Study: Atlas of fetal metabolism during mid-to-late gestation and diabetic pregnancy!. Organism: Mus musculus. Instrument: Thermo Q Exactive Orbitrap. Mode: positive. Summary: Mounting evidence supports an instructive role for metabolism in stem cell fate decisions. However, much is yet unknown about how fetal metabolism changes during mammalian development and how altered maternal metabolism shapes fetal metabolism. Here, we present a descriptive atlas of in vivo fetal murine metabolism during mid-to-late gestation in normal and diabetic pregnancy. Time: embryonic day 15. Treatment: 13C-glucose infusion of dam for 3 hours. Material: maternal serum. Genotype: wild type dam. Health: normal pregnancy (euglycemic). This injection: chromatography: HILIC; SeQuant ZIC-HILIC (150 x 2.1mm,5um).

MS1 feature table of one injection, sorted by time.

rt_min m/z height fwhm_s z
3.79 146.1171 1.2e5 42 -
3.79 136.0478 8.6e4 35 -
3.79 158.1377 4.1e4 38 -
3.79 352.1964 3.2e4 32 -
3.79 192.1048 3.0e4 38 -
3.79 156.0649 2.4e4 45 -
3.79 175.1072 2.4e4 51 -
3.79 158.1230 2.4e4 26 -
3.79 211.9955 2.3e4 29 -
3.79 246.0964 1.6e4 36 -
3.85 325.1526 2.2e5 32 1
3.85 192.0683 2.1e5 29 1
3.85 114.0525 1.9e5 16 1
3.85 149.0804 1.6e5 29 -
3.85 114.0703 1.3e5 32 -
3.85 328.1376 1.1e5 51 -
3.85 114.0807 9.4e4 45 -
3.85 240.1416 5.7e4 115 -
3.85 114.0825 5.6e4 19 -
3.85 158.0954 5.2e4 41 -
3.85 185.0566 4.6e4 41 -
3.85 90.0552 4.3e4 64 -
3.85 383.2160 4.0e4 112 -
3.85 181.0854 3.7e4 51 -
3.85 279.1306 3.5e4 26 -
3.85 371.1576 2.7e4 32 -
3.85 255.1432 2.6e4 51 -
3.85 214.0500 2.5e4 22 -
3.85 171.0622 2.2e4 22 -
3.85 355.0919 2.1e4 25 -
3.85 452.3196 1.3e4 42 -
3.90 300.1194 1.9e5 48 1
3.90 114.0979 1.5e5 22 -
3.90 200.2366 1.1e5 38 1
3.90 114.0782 1.1e5 13 -
3.90 212.0616 1.0e5 54 -
3.90 103.0542 8.7e4 16 1
3.90 212.1746 7.1e4 115 -
3.90 120.0655 6.8e4 99 -
3.90 652.3737 5.5e4 29 1
3.90 237.0861 5.4e4 29 -
3.90 339.1395 4.5e4 25 -
3.90 113.0597 3.7e4 48 -
3.90 447.3569 3.5e4 22 -
3.90 258.1327 2.8e4 42 -
3.90 163.0419 2.7e4 25 -
3.90 544.1722 2.7e4 13 -
3.90 170.0919 2.5e4 25 -
3.90 333.1104 2.5e4 13 -
3.90 385.1952 2.4e4 22 -
3.90 207.1122 2.2e4 22 -
3.90 322.1012 2.0e4 45 -
3.90 178.0351 1.8e4 64 -
3.90 177.0734 1.6e4 19 -
3.90 290.2677 1.5e4 36 -
3.90 137.1321 1.4e4 52 -
3.95 294.1535 3.0e5 41 1
3.95 166.0301 2.6e5 13 1
3.95 214.1372 2.5e5 38 -
3.95 331.1637 2.2e5 22 1
3.95 166.0930 2.2e5 25 -
3.95 166.0916 1.5e5 25 -
3.95 315.1570 1.5e5 192 1
3.95 188.0674 1.3e5 28 -
3.95 404.2165 1.3e5 32 1
3.95 143.1175 1.2e5 41 -
3.95 300.1734 9.7e4 38 -
3.95 210.0495 9.2e4 32 -
3.95 149.0593 9.0e4 32 -
3.95 212.0588 8.7e4 35 -
3.95 346.1303 8.5e4 22 -
3.95 166.0952 7.2e4 28 -
3.95 166.0971 4.9e4 32 -
3.95 166.0762 4.8e4 35 -
3.95 118.0650 4.6e4 41 -
3.95 199.1559 3.7e4 35 -
3.95 244.0625 3.5e4 28 -
3.95 158.0644 3.3e4 41 -
3.95 314.1583 2.9e4 22 -
3.95 114.0728 2.8e4 29 -
3.95 152.0372 2.7e4 35 -
3.95 107.0491 2.6e4 19 -
3.95 263.0879 2.6e4 58 -
3.95 212.0526 2.5e4 26 -
3.95 77.0383 2.5e4 25 -
3.95 91.0538 2.4e4 41 -
3.95 297.1634 2.4e4 26 -
3.95 224.1849 2.3e4 112 -
3.95 413.1216 2.1e4 38 -
3.95 425.2237 2.0e4 25 -
3.95 350.1346 1.9e4 22 -
3.95 350.1193 1.7e4 35 -
3.95 416.0263 1.5e4 58 -
4.01 166.1423 2.9e5 16 1
4.01 166.0636 2.6e5 25 1
4.01 166.1100 2.4e5 16 -
4.01 166.0783 2.1e5 28 -
4.01 166.0799 1.8e5 25 -
4.01 298.1133 1.7e5 38 1
4.01 241.1536 1.5e5 155 -
4.01 241.1060 1.3e5 51 -
4.01 167.0829 1.0e5 28 -
4.01 301.1380 9.1e4 35 -
4.01 212.0842 7.7e4 100 -
4.01 419.2040 7.0e4 32 -
4.01 338.0854 6.6e4 38 -
4.01 166.0573 6.1e4 19 -
4.01 166.1158 5.5e4 25 -
4.01 138.0545 5.5e4 32 -
4.01 131.0489 4.9e4 32 -
4.01 276.1430 4.7e4 38 -
4.01 313.1744 4.6e4 115 -
4.01 158.1699 3.7e4 35 -
4.01 158.1400 3.6e4 31 -
4.01 120.0958 3.3e4 25 -
4.01 200.0912 3.2e4 45 -
4.01 120.1153 3.2e4 19 -
4.01 134.0718 3.2e4 41 -
4.01 526.2164 3.2e4 25 -
4.01 472.1794 3.2e4 19 -
4.01 339.0890 3.1e4 25 -
4.01 158.1103 2.9e4 38 -
4.01 406.1844 2.8e4 22 -
4.01 324.1274 2.8e4 32 -
4.01 120.0454 2.5e4 41 -
4.01 212.1083 2.5e4 52 -
4.01 269.1485 2.3e4 25 -
4.01 213.1339 2.3e4 38 -
4.01 117.1021 2.3e4 75 -
4.01 196.1173 1.8e4 22 -
4.01 401.2460 1.7e4 77 -
4.01 330.1443 1.6e4 35 -
4.01 446.0686 1.5e4 29 -
4.01 437.1677 1.3e4 25 -
4.06 162.0756 2.8e5 38 1
4.06 166.0282 2.0e5 32 1
4.06 302.1585 8.3e4 19 -
4.06 211.1274 6.3e4 38 -
4.06 266.1393 3.6e4 19 -
4.06 227.1381 3.4e4 48 -
4.06 150.0757 3.0e4 25 -
4.06 316.1354 2.9e4 44 -
4.06 247.0914 2.4e4 28 -
4.06 184.1172 2.4e4 19 -
4.06 137.1226 2.3e4 19 -
4.11 119.0701 2.0e5 22 -
4.11 252.1239 9.6e4 22 1
4.11 258.0800 9.5e4 22 -
4.11 166.1441 9.4e4 29 -
4.11 159.0621 9.4e4 22 -
4.11 298.1656 7.9e4 22 1
4.11 276.1947 7.2e4 118 -
4.11 446.2169 5.7e4 13 -
4.11 101.0598 5.6e4 25 -
4.11 178.0855 4.2e4 32 -
4.11 406.1315 3.8e4 19 -
4.11 146.9798 3.0e4 214 -
4.11 201.0516 2.6e4 31 -
4.11 255.1337 2.5e4 15 -
4.11 361.1375 2.2e4 45 -
4.16 166.1409 1.4e5 25 -
4.16 88.0669 8.2e4 12 -
4.16 281.1391 6.4e4 19 -
4.16 144.9817 5.7e4 134 -
4.16 88.0974 5.4e4 29 -
4.16 208.0980 3.6e4 16 -
4.16 237.1130 3.2e4 13 -
4.16 330.0583 2.6e4 29 -
4.16 480.1599 1.8e4 35 -
4.16 248.0630 1.7e4 38 -
4.16 365.2054 1.7e4 93 -
4.16 171.0880 1.6e4 38 -
4.22 262.1638 1.1e5 41 -
4.22 254.1395 1.0e5 19 -
4.22 299.1619 4.9e4 13 -
4.22 252.0528 3.8e4 28 -
4.22 166.0496 3.5e4 28 -
4.22 154.0860 2.2e4 25 -
4.22 274.1746 1.7e4 26 -
4.22 115.1229 1.4e4 35 -
4.26 268.1743 1.4e5 16 -
4.26 144.0553 1.1e5 35 -
4.26 212.0132 9.2e4 61 -
4.26 144.0952 7.6e4 22 -
4.26 412.2327 6.0e4 16 -
4.26 148.0962 5.6e4 28 -
4.26 132.0789 5.5e4 13 -
4.26 137.0454 4.9e4 29 -
4.26 194.0475 4.1e4 25 -
4.26 215.0935 4.1e4 100 -
4.26 175.0706 4.0e4 25 -
4.26 189.0863 3.7e4 28 -
4.26 129.1020 3.5e4 19 -
4.26 368.2067 3.3e4 12 -
4.26 144.1248 3.2e4 38 -
4.26 212.1366 2.6e4 67 -
4.26 144.0766 2.6e4 28 -
4.26 438.1951 2.4e4 19 -
4.26 271.1387 1.7e4 19 -
4.32 212.1113 3.1e5 16 -
